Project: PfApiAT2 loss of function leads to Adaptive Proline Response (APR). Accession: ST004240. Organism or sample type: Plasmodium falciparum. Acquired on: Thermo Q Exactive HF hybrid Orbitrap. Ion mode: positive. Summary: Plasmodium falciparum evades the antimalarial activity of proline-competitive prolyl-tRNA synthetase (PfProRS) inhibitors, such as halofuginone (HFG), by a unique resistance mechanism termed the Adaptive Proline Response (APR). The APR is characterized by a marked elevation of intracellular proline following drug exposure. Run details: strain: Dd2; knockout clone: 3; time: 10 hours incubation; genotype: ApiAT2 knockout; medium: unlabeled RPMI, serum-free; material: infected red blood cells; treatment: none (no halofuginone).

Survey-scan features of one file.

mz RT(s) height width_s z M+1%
123.081 524 6.6e5 3 - -
186.214 524 4.6e5 3 - -
130.017 525 1.6e6 1 - -
121.966 525 3.2e5 59 - -
194.059 525 2.6e5 8 - -
203.007 525 1.1e6 7 - -
179.991 525 7.3e5 7 - -
104.107 525 1.3e6 4 - -
82.014 525 6.3e5 3 - -
243.000 525 4.6e5 4 1 14
265.015 526 1.5e6 5 1 27
146.030 526 1.1e6 6 1 11
82.537 526 1.0e6 5 - -
94.045 526 9.8e5 4 - -
207.985 526 2.5e5 7 - -
111.010 526 1.2e6 6 1 8
172.133 526 8.3e5 5 1 13
243.997 526 5.1e5 5 1 19
268.960 526 4.5e5 5 - -
223.988 526 3.4e5 6 - -
100.024 526 3.2e5 4 - -
129.066 526 2.6e5 4 - -
192.062 527 1.6e6 7 1 10
152.038 527 1.0e6 6 - -
176.128 527 9.6e5 5 1 12
82.014 527 6.3e5 4 - -
291.976 527 3.2e5 5 1 25
221.017 527 2.2e5 6 - -
123.041 527 4.3e5 6 - -
186.230 528 5.9e5 29 - -
118.065 528 7.9e5 20 - -
256.639 529 3.5e5 7 2 38
100.024 529 2.8e5 2 - -
104.107 529 1.0e6 2 - -
530.282 529 6.8e5 7 1 30
186.213 529 5.7e5 13 - -
186.214 529 5.4e5 4 - -
196.181 529 3.4e5 4 - -
181.988 529 3.4e5 31 - -
145.049 529 2.8e5 4 - -
129.020 529 1.0e6 3 - -
118.086 530 1.6e6 6 - -
146.980 530 8.8e5 5 - -
288.289 530 3.6e5 136 - -
187.219 530 2.9e5 6 1 19
123.081 531 6.2e5 4 - -
104.107 531 1.0e6 3 - -
123.081 532 6.0e5 6 - -
216.096 532 2.2e5 16 - -
186.213 532 4.6e5 6 - -
353.219 533 6.3e5 11 1 21
215.089 533 2.7e5 41 - -
110.009 534 1.4e6 2 - -
230.113 534 1.3e6 4 - -
143.997 535 1.4e6 2 - -
104.107 535 7.7e5 2 - -
244.129 536 2.4e5 3 - -
214.079 536 3.5e5 42 - -
186.213 536 5.9e5 9 - -
187.218 536 2.7e5 6 - -
140.961 537 3.3e5 44 - -
146.980 537 8.5e5 6 - -
186.214 537 6.0e5 8 - -
195.968 537 5.4e5 14 - -
177.957 537 5.2e5 15 - -
440.250 537 4.5e5 5 1 27
396.261 537 2.3e5 8 - -
214.917 537 3.8e5 9 - -
193.974 537 3.6e5 19 - -
122.547 537 3.0e5 9 - -
136.931 537 2.4e5 13 - -
208.039 538 7.7e5 18 1 11
185.023 538 6.6e5 13 1 7
126.990 538 3.4e5 14 - -
99.531 539 2.8e5 7 - -
232.928 539 4.0e5 9 - -
102.034 539 2.7e5 4 - -
119.090 539 9.0e5 2 - -
248.149 539 5.3e5 5 - -
255.944 539 3.1e5 9 - -
79.018 540 2.2e5 10 - -
152.947 540 6.5e5 15 - -
111.039 540 3.9e5 7 - -
213.123 540 3.3e5 8 - -
273.954 540 2.3e5 9 - -
102.034 540 2.5e5 8 - -
218.984 541 4.9e5 14 - -
119.090 541 1.2e6 2 - -
214.100 541 3.2e5 33 - -
131.118 543 1.3e6 2 - -
118.082 543 2.7e5 5 - -
140.068 544 8.0e5 5 - -
187.218 544 2.9e5 7 1 20
220.934 544 2.7e5 12 - -
129.979 544 2.7e5 11 - -
186.213 544 5.0e5 5 - -
186.213 548 5.7e5 9 - -
214.081 548 3.3e5 25 - -
177.134 548 1.5e6 6 1 9
156.042 549 4.4e5 5 - -
